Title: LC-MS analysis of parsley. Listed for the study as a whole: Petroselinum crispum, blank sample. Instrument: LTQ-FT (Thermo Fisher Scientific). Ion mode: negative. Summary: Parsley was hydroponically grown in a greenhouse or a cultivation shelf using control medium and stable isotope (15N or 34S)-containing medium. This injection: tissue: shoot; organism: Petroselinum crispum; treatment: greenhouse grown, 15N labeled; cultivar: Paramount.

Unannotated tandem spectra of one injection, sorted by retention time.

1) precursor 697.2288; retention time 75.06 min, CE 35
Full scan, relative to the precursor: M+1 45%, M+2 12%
280.2898, int 0.056
297.2103, int 0.073
323.3000, int 0.051
339.0901, int 0.087
351.1393, int 0.061
395.2263, int 0.228
415.2603, int 0.072
415.8926, int 0.055
416.9820, int 0.091
445.4522, int 0.060
457.1418, int 0.132
471.2628, int 0.211
489.3830, int 0.075
501.3199, int 1.000
503.1589, int 0.068
519.3622, int 0.113
521.2863, int 0.570
537.5000, int 0.063
551.3671, int 0.063
653.0624, int 0.123
678.4119, int 0.082
679.3362, int 0.217

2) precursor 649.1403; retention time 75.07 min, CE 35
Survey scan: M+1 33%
273.3080, int 0.017
402.2681, int 0.014
409.1928, int 0.014
481.1386, int 0.017
487.1280, int 0.022
493.8367, int 0.015
528.5505, int 0.011
557.6870, int 0.019
572.2474, int 0.014
588.3411, int 0.015
589.1926, int 0.033
595.4822, int 0.011
604.4959, int 0.063
605.2643, int 1.000
607.5562, int 0.011
610.3508, int 0.010
630.4290, int 0.023

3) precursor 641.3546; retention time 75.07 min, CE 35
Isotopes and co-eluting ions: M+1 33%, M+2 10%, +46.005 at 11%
211.2162, int 0.040
429.0631, int 0.013
447.2568, int 0.023
595.3231, int 0.025
597.2394, int 0.037
605.6432, int 0.017
623.3136, int 1.000

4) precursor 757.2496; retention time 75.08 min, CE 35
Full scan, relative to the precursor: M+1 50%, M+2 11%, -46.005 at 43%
296.1636, int 0.076
299.0928, int 0.087
341.2766, int 0.100
351.1135, int 0.154
383.2103, int 0.126
395.2017, int 0.295
401.1617, int 0.081
449.1722, int 0.064
470.0322, int 0.123
518.7881, int 0.064
531.1772, int 0.804
549.2919, int 0.151
563.2648, int 0.227
581.1946, int 1.000
623.3079, int 0.060
640.5345, int 0.083
672.7653, int 0.125
693.0667, int 0.192
709.6078, int 0.070
710.8046, int 0.083
713.1179, int 0.306
738.8347, int 0.174

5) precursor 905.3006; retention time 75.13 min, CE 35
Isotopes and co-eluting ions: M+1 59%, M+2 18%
353.1142, int 0.035
501.3223, int 0.013
515.3892, int 0.026
531.3965, int 0.025
661.1845, int 0.012
729.0103, int 0.014
817.3736, int 0.011
843.6306, int 0.014
875.2540, int 0.517
887.1564, int 1.000

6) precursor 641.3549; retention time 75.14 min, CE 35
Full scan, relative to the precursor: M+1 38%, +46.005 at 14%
211.1915, int 0.031
387.2727, int 0.031
447.1921, int 0.014
595.3027, int 0.011
597.2415, int 0.015
605.4761, int 0.012
623.3146, int 1.000

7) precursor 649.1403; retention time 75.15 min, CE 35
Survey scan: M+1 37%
211.2496, int 0.017
255.1828, int 0.014
269.2739, int 0.011
366.1805, int 0.011
371.2416, int 0.015
429.3915, int 0.021
431.2535, int 0.025
503.4974, int 0.024
507.5499, int 0.030
558.2305, int 0.020
583.5324, int 0.010
587.9786, int 0.049
589.2687, int 0.013
601.1196, int 0.014
602.5782, int 0.012
603.2996, int 0.013
605.1052, int 1.000
606.1265, int 0.034
613.0801, int 0.025
630.6021, int 0.030
631.6640, int 0.044
633.2848, int 0.013

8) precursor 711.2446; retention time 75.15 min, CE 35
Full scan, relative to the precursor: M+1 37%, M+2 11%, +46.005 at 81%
211.1726, int 0.022
212.1384, int 0.011
241.1017, int 0.034
256.2052, int 0.107
270.0818, int 0.046
279.2025, int 0.297
280.3362, int 0.295
355.3855, int 0.011
430.5192, int 0.012
447.2885, int 0.048
448.3312, int 0.055
449.3116, int 0.021
503.2345, int 0.140
516.4596, int 0.026
517.3304, int 0.021
521.2437, int 0.032
535.2674, int 1.000
536.3414, int 0.025
549.3111, int 0.052
593.7561, int 0.012
665.0825, int 0.015
693.0643, int 0.022

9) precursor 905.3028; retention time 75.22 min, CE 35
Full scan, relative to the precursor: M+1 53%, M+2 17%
320.9863, int 0.015
353.1512, int 0.032
501.1535, int 0.016
515.4293, int 0.013
531.3263, int 0.013
693.2516, int 0.043
699.1339, int 0.010
711.0472, int 0.018
729.1902, int 0.029
857.4255, int 0.013
875.2326, int 0.766
886.6902, int 0.175
887.3085, int 1.000

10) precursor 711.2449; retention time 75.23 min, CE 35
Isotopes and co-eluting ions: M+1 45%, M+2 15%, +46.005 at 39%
241.0960, int 0.046
254.9798, int 0.023
256.1879, int 0.092
270.2910, int 0.026
279.2372, int 0.302
280.2507, int 0.206
281.3424, int 0.072
294.0395, int 0.019
309.1212, int 0.013
311.1364, int 0.023
447.3488, int 0.033
448.3126, int 0.033
498.5549, int 0.013
503.1335, int 0.113
517.3079, int 0.014
521.2098, int 0.033
535.3641, int 1.000
536.2625, int 0.046
549.3036, int 0.043
641.4255, int 0.010
665.1672, int 0.014

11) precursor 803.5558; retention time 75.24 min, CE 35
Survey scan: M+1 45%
297.2582, int 0.011
538.6284, int 0.019
743.4290, int 1.000
757.6398, int 0.027
785.3234, int 0.028

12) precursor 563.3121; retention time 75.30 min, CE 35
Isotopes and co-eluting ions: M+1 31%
269.1790, int 0.177
277.3178, int 0.026
431.2084, int 0.042
502.6134, int 0.112
503.4073, int 1.000

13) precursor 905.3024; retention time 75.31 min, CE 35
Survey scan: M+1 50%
353.1613, int 0.033
367.1184, int 0.010
513.0519, int 0.016
515.3344, int 0.013
711.3454, int 0.015
807.2536, int 0.011
875.1491, int 0.443
887.1894, int 1.000

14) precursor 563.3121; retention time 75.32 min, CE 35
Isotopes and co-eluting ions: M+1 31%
269.1755, int 0.106
270.1484, int 0.106
277.1885, int 0.012
278.1628, int 0.011
432.1436, int 0.047
503.2751, int 1.000
504.2881, int 0.833
528.3333, int 0.012

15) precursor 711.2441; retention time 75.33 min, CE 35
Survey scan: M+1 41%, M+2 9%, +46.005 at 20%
213.0909, int 0.017
241.0865, int 0.041
252.7657, int 0.016
254.9800, int 0.022
256.1608, int 0.055
270.0949, int 0.015
279.3022, int 0.426
281.3313, int 0.113
294.1810, int 0.025
363.3535, int 0.028
398.4502, int 0.017
447.2589, int 0.048
448.3602, int 0.097
475.1964, int 0.016
503.2898, int 0.086
517.1539, int 0.018
521.1128, int 0.045
535.3380, int 1.000
549.3692, int 0.041
604.6288, int 0.016
665.6050, int 0.017
693.2668, int 0.024

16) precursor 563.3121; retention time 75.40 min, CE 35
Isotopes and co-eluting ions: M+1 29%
269.1124, int 0.141
277.3448, int 0.022
431.2618, int 0.029
503.2236, int 1.000

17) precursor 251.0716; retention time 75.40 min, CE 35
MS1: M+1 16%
143.1208, int 0.140
148.8390, int 0.151
175.0242, int 0.109
177.1006, int 0.067
191.1346, int 0.083
193.1328, int 0.069
194.1767, int 0.173
205.0999, int 0.088
207.1711, int 0.649
208.1435, int 0.625
209.0655, int 0.108
221.1088, int 0.119
222.0849, int 0.360
223.1855, int 1.000
233.0130, int 0.138
236.2668, int 0.149

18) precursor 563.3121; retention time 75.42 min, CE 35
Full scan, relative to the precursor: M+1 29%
269.1470, int 0.094
270.0621, int 0.072
277.3210, int 0.017
278.2047, int 0.026
432.1639, int 0.018
503.2441, int 1.000
504.3911, int 0.750

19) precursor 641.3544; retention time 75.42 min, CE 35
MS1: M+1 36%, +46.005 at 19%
211.0388, int 0.045
212.1889, int 0.034
387.4716, int 0.030
388.3142, int 0.041
429.3112, int 0.014
430.2335, int 0.020
447.1990, int 0.015
448.2893, int 0.041
598.3340, int 0.034
603.6752, int 0.010
612.8629, int 0.015
624.3240, int 1.000

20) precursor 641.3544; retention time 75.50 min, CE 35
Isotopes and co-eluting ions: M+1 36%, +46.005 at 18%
211.0844, int 0.042
387.4570, int 0.033
429.2084, int 0.019
447.0837, int 0.027
597.3035, int 0.023
623.3740, int 1.000

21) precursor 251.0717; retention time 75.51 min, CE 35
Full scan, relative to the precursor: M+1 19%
148.9841, int 0.009
178.8896, int 0.007
189.1159, int 0.005
192.9847, int 0.006
207.1338, int 0.082
208.0254, int 0.028
220.9305, int 0.013
222.2001, int 0.042
223.2044, int 0.056
233.2236, int 0.012
236.1180, int 0.007
251.0688, int 1.000

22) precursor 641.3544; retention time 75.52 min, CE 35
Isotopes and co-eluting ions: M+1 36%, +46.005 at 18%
211.1734, int 0.037
388.4330, int 0.016
405.4040, int 0.015
406.2940, int 0.010
429.3559, int 0.011
430.3582, int 0.012
448.2264, int 0.028
524.3910, int 0.011
565.9200, int 0.010
596.4085, int 0.015
598.4391, int 0.013
606.3030, int 0.013
621.9728, int 0.011
624.4632, int 1.000
632.4941, int 0.014

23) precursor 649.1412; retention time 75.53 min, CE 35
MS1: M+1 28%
281.0988, int 0.021
323.0178, int 0.015
338.1265, int 0.023
344.9980, int 0.014
351.2692, int 0.025
359.1315, int 0.015
361.2706, int 0.014
443.5253, int 0.013
465.5624, int 0.030
549.1573, int 0.014
575.2645, int 0.072
589.1041, int 0.023
602.9406, int 0.028
603.6670, int 0.019
605.1931, int 1.000
607.1391, int 0.060
607.7741, int 0.011
612.2587, int 0.050
631.2763, int 0.054
632.0142, int 0.018
633.8903, int 0.017
640.1285, int 0.013

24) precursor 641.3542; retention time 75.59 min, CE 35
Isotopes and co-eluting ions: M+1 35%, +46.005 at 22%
211.2079, int 0.036
387.2488, int 0.045
405.4710, int 0.021
429.1942, int 0.017
447.2335, int 0.030
597.3845, int 0.024
623.3356, int 1.000

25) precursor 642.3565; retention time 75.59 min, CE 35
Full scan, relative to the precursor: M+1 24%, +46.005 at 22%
211.2012, int 0.052
212.2034, int 0.028
387.2315, int 0.033
388.4418, int 0.027
406.1779, int 0.011
429.1860, int 0.016
447.2514, int 0.014
448.2503, int 0.013
511.1479, int 0.013
596.3542, int 0.015
624.3957, int 1.000

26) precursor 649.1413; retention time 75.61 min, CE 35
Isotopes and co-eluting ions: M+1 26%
292.2184, int 0.013
343.0294, int 0.035
393.4546, int 0.010
465.5401, int 0.013
539.9434, int 0.014
588.2895, int 0.013
602.9372, int 0.044
605.2842, int 1.000
612.4179, int 0.017
631.1769, int 0.028

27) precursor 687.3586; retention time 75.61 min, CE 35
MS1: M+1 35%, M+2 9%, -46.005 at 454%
253.0649, int 0.030
255.1962, int 0.166
256.2946, int 0.145
279.3044, int 1.000
281.3174, int 0.036
348.1315, int 0.034
391.1998, int 0.024
405.3374, int 0.065
423.2331, int 0.141
424.2925, int 0.154
447.6634, int 0.085
485.1285, int 0.048
486.7519, int 0.044
522.7133, int 0.026
547.1702, int 0.068
549.5125, int 0.054
557.7101, int 0.028
571.8370, int 0.028
640.7243, int 0.042
643.2785, int 0.065
665.9940, int 0.066
669.2999, int 0.109

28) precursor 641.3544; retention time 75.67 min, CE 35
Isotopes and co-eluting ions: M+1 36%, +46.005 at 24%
211.2172, int 0.047
387.2479, int 0.035
429.2609, int 0.020
447.2675, int 0.017
597.2291, int 0.020
623.3812, int 1.000

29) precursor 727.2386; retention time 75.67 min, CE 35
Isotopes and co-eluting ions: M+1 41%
294.3123, int 0.033
339.2146, int 0.080
340.2480, int 0.030
341.2517, int 0.097
353.1694, int 0.139
355.0334, int 0.048
357.2365, int 0.038
371.1254, int 0.113
395.2004, int 0.140
409.1949, int 0.055
415.2603, int 0.044
457.2737, int 0.086
489.1677, int 0.079
501.2820, int 1.000
515.2625, int 0.091
519.3208, int 0.148
533.3007, int 0.146
537.2612, int 0.189
551.1607, int 0.865
680.5727, int 0.056
683.2917, int 0.101
709.0648, int 0.174

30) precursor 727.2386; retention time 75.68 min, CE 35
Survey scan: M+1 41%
308.9731, int 0.056
339.1872, int 0.044
341.2675, int 0.113
353.2650, int 0.143
371.1732, int 0.124
395.2508, int 0.151
396.3076, int 0.058
409.1127, int 0.085
457.2454, int 0.098
501.1879, int 1.000
502.3050, int 0.255
515.1671, int 0.061
519.2145, int 0.215
520.2226, int 0.058
533.1725, int 0.154
534.2275, int 0.064
537.1506, int 0.155
551.2280, int 0.858
552.3164, int 0.246
683.3631, int 0.072
709.1556, int 0.130
710.2405, int 0.052
